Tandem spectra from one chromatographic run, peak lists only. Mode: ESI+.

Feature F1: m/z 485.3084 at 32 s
idx          MZ           I
1            86.0960      31
2            129.1018     32
3            131.1180     36
4            133.0582     13
5            147.0734     14
6            147.1132     16
7            181.0958     15
8            197.1246     15
9            225.1189     14
10           242.1542     15
11           244.1643     100
12           245.1681     31
13           354.2148     19
14           355.2029     17

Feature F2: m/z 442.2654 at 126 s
idx          MZ           I
1            86.0954      16
2            133.0622     29
3            147.0772     20
4            183.1439     13
5            183.1629     11
6            184.1051     13
7            185.1653     20
8            213.0876     22
9            214.1300     15
10           230.1121     100
11           231.1173     10
12           244.1298     25
13           245.1316     11
14           329.1776     12

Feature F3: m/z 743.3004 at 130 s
idx          MZ           I
1            126.0831     12
2            138.0533     11
3            168.0651     35
4            168.0892     11
5            210.0999     11
6            227.0878     14
7            228.0881     29
8            317.9038     10
9            318.1178     100
10           319.1196     26
11           461.7654     12
12           539.2179     12
13           541.6412     12
14           642.7065     12

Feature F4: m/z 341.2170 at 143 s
idx          MZ           I
1            84.0488      30
2            107.9929     15
3            115.0925     14
4            124.0889     14
5            126.0542     14
6            143.1375     17
7            152.0701     18
8            155.0823     22
9            168.0351     22
10           173.9802     16
11           183.1130     99
12           199.1050     100
13           227.1328     15
14           229.1187     37

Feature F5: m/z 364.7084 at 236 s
idx          MZ           I
1            102.0530     31
2            115.0843     40
3            116.0709     37
4            120.0828     75
5            129.1034     37
6            163.1018     51
7            181.0678     29
8            197.1010     47
9            199.1177     51
10           218.1298     30
11           221.1026     30
12           229.1559     50
13           256.1406     100
14           353.1944     45

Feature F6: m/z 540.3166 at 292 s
idx          MZ           I
1            120.0812     49
2            132.1044     51
3            169.1336     74
4            217.1327     49
5            247.1660     34
6            261.1294     34
7            295.1895     41
8            296.1945     35
9            310.1415     36
10           376.2211     48
11           395.2619     47
12           409.2091     59
13           473.2751     100
14           474.2819     51

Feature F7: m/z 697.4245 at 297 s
idx          MZ           I
1            116.0817     16
2            129.0666     14
3            154.0815     12
4            217.1361     20
5            225.1591     12
6            245.1206     16
7            264.1024     12
8            376.2247     14
9            407.1702     12
10           416.6675     15
11           473.2749     100
12           473.3448     13
13           474.2753     17
14           475.2752     14

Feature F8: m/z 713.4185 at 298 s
idx          MZ           I
1            89.0616      13
2            102.0625     12
3            126.0549     13
4            146.0819     15
5            166.0945     12
6            211.1451     15
7            229.1542     21
8            245.1301     20
9            359.2123     13
10           360.1868     19
11           473.2730     100
12           474.2769     19
13           511.2917     13
14           528.7897     13

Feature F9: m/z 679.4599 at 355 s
idx          MZ           I
1            105.0162     9
2            162.0517     7
3            310.9809     9
4            346.1037     9
5            380.1809     8
6            381.0341     7
7            467.9935     8
8            494.0417     11
9            496.9933     8
10           513.9811     9
11           524.9000     8
12           540.8230     8
13           548.9109     9
14           679.4602     100

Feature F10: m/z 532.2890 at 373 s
idx          MZ           I
1            119.0884     12
2            130.0538     9
3            135.0105     11
4            229.1657     10
5            251.0207     10
6            253.8285     10
7            279.0238     9
8            281.1397     10
9            395.0330     10
10           437.1934     100
11           438.1996     53
12           439.1981     10
13           484.9946     9
14           494.7490     12

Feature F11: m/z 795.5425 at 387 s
idx          MZ           I
1            115.0329     11
2            135.0098     10
3            156.0452     14
4            161.0285     13
5            230.1208     10
6            415.8015     11
7            422.0307     10
8            551.0372     13
9            551.7513     11
10           648.9465     10
11           770.2006     14
12           793.3782     11
13           793.6302     10
14           795.5457     100

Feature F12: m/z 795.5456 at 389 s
idx          MZ           I
1            123.1189     8
2            131.0011     9
3            133.0866     10
4            151.0099     8
5            240.7258     8
6            295.2217     8
7            309.2381     8
8            507.1231     8
9            526.8566     9
10           632.2083     11
11           680.9373     8
12           785.1415     8
13           793.4743     11
14           795.5463     100

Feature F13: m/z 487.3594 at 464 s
idx          MZ           I
1            119.0088     12
2            132.9854     10
3            156.1418     14
4            177.1275     11
5            184.8886     12
6            199.0236     13
7            228.9337     10
8            239.1516     10
9            354.0629     15
10           358.2196     13
11           360.9337     10
12           395.2103     12
13           463.1289     11
14           487.3564     100

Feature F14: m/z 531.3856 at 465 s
idx          MZ           I
1            109.1053     8
2            135.0015     8
3            140.9509     9
4            142.9499     7
5            175.0414     7
6            193.1009     8
7            235.1267     7
8            324.9541     8
9            362.1025     9
10           405.1650     7
11           411.9678     8
12           423.6579     8
13           514.3514     12
14           531.3871     100

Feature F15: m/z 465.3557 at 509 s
idx          MZ           I
1            123.0417     14
2            132.9835     12
3            159.0145     10
4            164.9268     11
5            184.8891     11
6            299.0596     10
7            306.0547     10
8            317.0617     10
9            353.2260     12
10           364.9188     11
11           374.2166     10
12           389.3490     11
13           463.3015     27
14           465.3529     100

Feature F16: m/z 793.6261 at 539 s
idx          MZ           I
1            164.1051     16
2            178.1213     15
3            206.1512     14
4            220.1661     19
5            221.1752     83
6            221.2047     14
7            236.1594     48
8            237.1624     14
9            250.1771     100
10           251.1844     22
11           266.1734     45
12           267.1795     16
13           362.3002     21
14           408.3071     24

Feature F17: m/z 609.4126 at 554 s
idx          MZ           I
1            87.0429      54
2            117.0889     47
3            157.1174     47
4            176.0791     59
5            203.1284     100
6            204.1524     46
7            234.9011     52
8            258.1651     83
9            337.9596     48
10           381.2906     52
11           388.9212     46
12           440.1619     49
13           467.2932     46
14           554.2385     55

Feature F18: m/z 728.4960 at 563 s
idx          MZ           I
1            117.0887     13
2            186.1413     9
3            232.1271     12
4            233.1716     15
5            244.1593     9
6            273.1866     9
7            302.2160     9
8            449.0092     8
9            685.4347     100
10           686.2054     11
11           686.4378     48
12           686.5544     8
13           687.4403     13
14           728.5043     18

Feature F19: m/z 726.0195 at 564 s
idx          MZ           I
1            101.0934     8
2            117.0920     32
3            157.1198     8
4            175.1296     17
5            188.1005     9
6            200.1249     8
7            244.1644     15
8            336.2525     10
9            604.3994     8
10           680.4853     8
11           685.4360     100
12           686.4377     34
13           687.4423     13
14           719.4859     9

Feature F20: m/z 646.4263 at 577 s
idx          MZ           I
1            241.1125     16
2            242.2820     15
3            249.1435     19
4            262.8445     14
5            290.0754     16
6            338.1426     14
7            359.1682     16
8            402.7346     14
9            420.6832     16
10           474.2691     17
11           534.3210     18
12           571.8072     16
13           644.4208     17
14           646.4285     100

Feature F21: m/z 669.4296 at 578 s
idx          MZ           I
1            87.0474      14
2            108.1210     15
3            132.1015     22
4            200.1229     40
5            203.1238     24
6            255.1604     16
7            284.8178     25
8            319.2097     16
9            364.9712     15
10           397.2370     17
11           415.2317     15
12           555.2632     15
13           653.4535     17
14           669.4300     100

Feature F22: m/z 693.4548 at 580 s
idx          MZ           I
1            211.0917     9
2            329.2484     9
3            343.1513     8
4            346.2294     8
5            437.2124     7
6            445.4321     8
7            505.3447     17
8            506.1198     8
9            549.4976     9
10           690.2478     8
11           690.4543     12
12           691.4433     10
13           691.5122     11
14           693.4509     100

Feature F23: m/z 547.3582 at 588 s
idx          MZ           I
1            87.0213      12
2            145.1060     14
3            157.0833     99
4            158.0852     12
5            170.9962     15
6            189.0089     23
7            247.2129     15
8            261.8365     11
9            301.1372     19
10           313.2068     10
11           413.2661     100
12           414.2627     36
13           431.2806     10
14           545.3641     22

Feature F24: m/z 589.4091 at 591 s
idx          MZ           I
1            102.0027     11
2            109.1051     11
3            121.0604     12
4            171.0037     12
5            199.1298     100
6            200.1323     18
7            216.9167     11
8            226.1271     11
9            244.8448     13
10           319.3267     12
11           413.2663     25
12           415.2294     12
13           574.5490     11
14           587.5446     18

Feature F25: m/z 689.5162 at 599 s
idx          MZ           I
1            87.0463      16
2            122.0998     12
3            178.1138     14
4            273.1418     16
5            312.0483     12
6            363.2804     13
7            395.1447     12
8            436.1554     14
9            438.7957     14
10           576.3726     12
11           632.4651     19
12           686.1143     13
13           686.4402     25
14           689.5197     100

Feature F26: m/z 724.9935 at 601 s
idx          MZ           I
1            107.9701     31
2            128.0100     27
3            137.1042     30
4            145.0841     39
5            164.0110     42
6            177.1152     31
7            200.1172     100
8            203.1258     75
9            255.1538     41
10           319.2132     43
11           553.3615     42
12           685.4338     43
13           686.4374     61
14           724.9991     57

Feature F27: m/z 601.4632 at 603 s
idx          MZ           I
1            140.0647     14
2            226.9591     10
3            237.0108     9
4            244.1456     12
5            277.9522     11
6            342.7795     9
7            344.2680     9
8            355.9135     10
9            534.1908     10
10           554.4157     11
11           565.4181     9
12           587.5062     9
13           598.4410     9
14           601.4653     100

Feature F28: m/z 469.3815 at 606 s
idx          MZ           I
1            123.1164     16
2            128.1451     14
3            132.1043     13
4            142.9377     13
5            146.9103     12
6            147.1127     14
7            184.8872     12
8            184.9158     17
9            235.1385     11
10           281.2463     11
11           283.2632     11
12           429.6563     13
13           467.2110     13
14           469.3849     100

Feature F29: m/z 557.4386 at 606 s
idx          MZ           I
1            123.9406     13
2            142.9378     9
3            175.0359     10
4            176.0631     12
5            178.0311     9
6            285.8121     9
7            286.8111     10
8            310.1611     11
9            319.2169     9
10           374.1967     9
11           375.0008     8
12           504.8104     9
13           554.7575     10
14           557.4396     100

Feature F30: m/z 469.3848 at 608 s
idx          MZ           I
1            142.8331     4
2            154.0819     4
3            172.1103     4
4            185.8847     4
5            229.0029     3
6            261.1906     4
7            270.3096     4
8            431.0251     4
9            450.9955     4
10           466.4590     4
11           466.5254     6
12           467.2170     4
13           467.2708     4
14           469.3854     100

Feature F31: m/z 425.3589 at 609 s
idx          MZ           I
1            85.0246      7
2            117.8557     7
3            123.1119     5
4            184.8967     7
5            211.0517     8
6            255.2395     6
7            281.0193     7
8            302.8245     6
9            343.3830     8
10           352.4077     7
11           357.1662     5
12           357.9111     5
13           385.7825     5
14           425.3615     100

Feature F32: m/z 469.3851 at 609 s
idx          MZ           I
1            132.0996     4
2            149.1304     4
3            162.9029     4
4            198.9647     5
5            216.9785     5
6            239.8715     5
7            242.9478     6
8            262.0330     4
9            270.2334     5
10           314.1048     6
11           372.9744     4
12           467.0816     5
13           467.2425     4
14           469.3858     100

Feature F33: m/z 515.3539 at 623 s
idx          MZ           I
1            90.9822      21
2            251.0452     36
3            256.2733     19
4            307.1035     54
5            309.0132     21
6            309.1015     19
7            363.1761     52
8            411.2699     19
9            419.2339     21
10           441.2678     19
11           480.3437     19
12           513.2698     19
13           513.4095     41
14           515.3524     100

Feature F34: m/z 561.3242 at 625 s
idx          MZ           I
1            107.9684     31
2            184.8919     19
3            198.1223     18
4            265.1808     19
5            282.2775     82
6            308.1032     17
7            309.3267     17
8            310.3110     79
9            341.1959     18
10           363.1682     19
11           515.3215     26
12           559.3849     69
13           559.5151     100
14           561.3302     67

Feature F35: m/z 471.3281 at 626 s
idx          MZ           I
1            104.9716     13
2            157.1301     14
3            162.0496     15
4            162.9974     18
5            176.0636     25
6            184.9785     11
7            201.9602     17
8            276.2421     18
9            281.2437     12
10           355.2996     16
11           401.2416     15
12           425.3253     14
13           443.2878     12
14           471.3290     100

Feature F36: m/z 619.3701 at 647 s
idx          MZ           I
1            106.9775     14
2            107.0515     15
3            127.0568     14
4            175.0317     20
5            176.0703     16
6            194.0228     19
7            222.9770     16
8            284.8139     16
9            463.3504     14
10           573.3718     13
11           616.5294     14
12           617.3885     14
13           617.4266     16
14           619.3666     100

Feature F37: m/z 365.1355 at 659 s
idx          MZ           I
1            80.9466      71
2            114.0942     79
3            121.1018     68
4            140.9621     74
5            162.0527     82
6            162.9940     67
7            163.0245     100
8            165.0793     68
9            299.3678     56
10           305.2019     57
11           308.2064     90
12           317.1275     47
13           362.7521     54

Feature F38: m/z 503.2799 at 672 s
idx          MZ           I
1            90.9798      14
2            132.9827     13
3            134.9974     20
4            172.9845     18
5            175.0299     12
6            176.0657     21
7            301.2171     13
8            332.0356     12
9            369.1416     13
10           389.1779     12
11           457.2697     20
12           458.2773     22
13           459.3192     15
14           503.2795     100

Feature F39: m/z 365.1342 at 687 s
idx          MZ           I
1            90.9783      54
2            158.9616     40
3            161.0133     64
4            166.1593     81
5            175.0384     48
6            176.0605     67
7            183.1945     43
8            184.8983     61
9            206.1600     49
10           223.0470     64
11           250.1648     49
12           319.1672     49
13           322.1574     100
14           323.3503     54

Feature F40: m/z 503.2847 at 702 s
idx          MZ           I
1            162.0494     13
2            163.0552     14
3            170.9859     13
4            175.0217     13
5            176.0633     13
6            257.2640     12
7            272.8983     14
8            278.0620     11
9            279.9846     12
10           310.1545     15
11           341.1918     16
12           399.2327     12
13           457.2815     20
14           503.2812     100

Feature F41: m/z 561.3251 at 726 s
idx          MZ           I
1            90.9898      13
2            149.0263     12
3            158.9623     12
4            356.0714     13
5            371.1729     14
6            496.9981     12
7            497.7030     14
8            511.5596     14
9            515.3268     13
10           558.4374     18
11           558.6886     13
12           559.3788     100
13           559.5177     53
14           561.3287     59

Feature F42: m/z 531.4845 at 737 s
idx          MZ           I
1            90.9778      11
2            135.0079     12
3            152.0845     12
4            158.9693     11
5            162.0463     13
6            173.9825     11
7            210.0499     12
8            226.9513     20
9            329.0437     11
10           392.2200     11
11           416.9604     12
12           485.3183     13
13           515.4277     11
14           531.4850     100

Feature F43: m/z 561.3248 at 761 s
idx          MZ           I
1            90.9782      14
2            135.0044     17
3            161.0169     21
4            176.0616     15
5            185.8820     16
6            210.0480     16
7            226.9519     23
8            264.2162     14
9            282.2916     14
10           356.0708     15
11           515.3132     23
12           559.3842     50
13           559.5164     45
14           561.3221     100

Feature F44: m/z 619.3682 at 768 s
idx          MZ           I
1            82.9462      15
2            175.9525     11
3            176.0685     16
4            185.0836     13
5            216.9262     13
6            226.9533     12
7            329.2502     11
8            332.8709     13
9            335.0688     14
10           496.8740     14
11           615.5767     14
12           616.5701     19
13           617.4117     31
14           619.3629     100

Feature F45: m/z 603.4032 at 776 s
idx          MZ           I
1            136.0031     12
2            177.1218     13
3            184.8859     12
4            197.0737     13
5            216.9216     11
6            226.9510     15
7            343.9653     11
8            388.2307     11
9            413.2590     12
10           474.9424     13
11           537.4206     12
12           600.5485     18
13           601.4619     18
14           603.4058     100

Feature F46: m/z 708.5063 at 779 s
idx          MZ           I
1            200.9544     22
2            216.9261     31
3            218.9178     23
4            298.9608     20
5            439.2052     19
6            495.2680     72
7            496.2729     22
8            551.3217     100
9            552.3375     45
10           553.3400     24
11           607.3878     93
12           608.3922     53
13           663.4513     81
14           664.4534     31

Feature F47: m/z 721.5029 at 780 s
idx          MZ           I
1            203.1252     7
2            226.9489     23
3            274.9069     6
4            312.0355     8
5            495.2735     9
6            551.3344     14
7            552.3270     10
8            584.3708     6
9            607.3879     14
10           608.3853     7
11           663.4686     11
12           664.4526     6
13           685.4307     100
14           686.4326     7

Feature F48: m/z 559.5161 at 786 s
idx          MZ           I
1            107.9678     41
2            134.0187     44
3            136.0260     36
4            158.9611     56
5            163.0016     42
6            164.9081     38
7            215.0311     39
8            216.9252     71
9            218.9180     38
10           226.9518     38
11           287.0864     36
12           457.2729     48
13           516.3201     37
14           559.5176     100

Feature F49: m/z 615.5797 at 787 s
idx          MZ           I
1            106.9642     10
2            168.8864     9
3            176.0642     16
4            216.9219     26
5            226.9525     23
6            320.8768     11
7            343.1277     11
8            495.8669     10
9            532.8348     10
10           573.3536     19
11           612.3798     9
12           613.3308     19
13           613.4016     9
14           615.5797     100

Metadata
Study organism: Homo sapiens
MS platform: maXis
Preparation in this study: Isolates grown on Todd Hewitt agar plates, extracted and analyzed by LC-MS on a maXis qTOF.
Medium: Todd Hewitt agar
Material: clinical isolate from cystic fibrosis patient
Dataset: CF Strains Todd Hewitt Agar
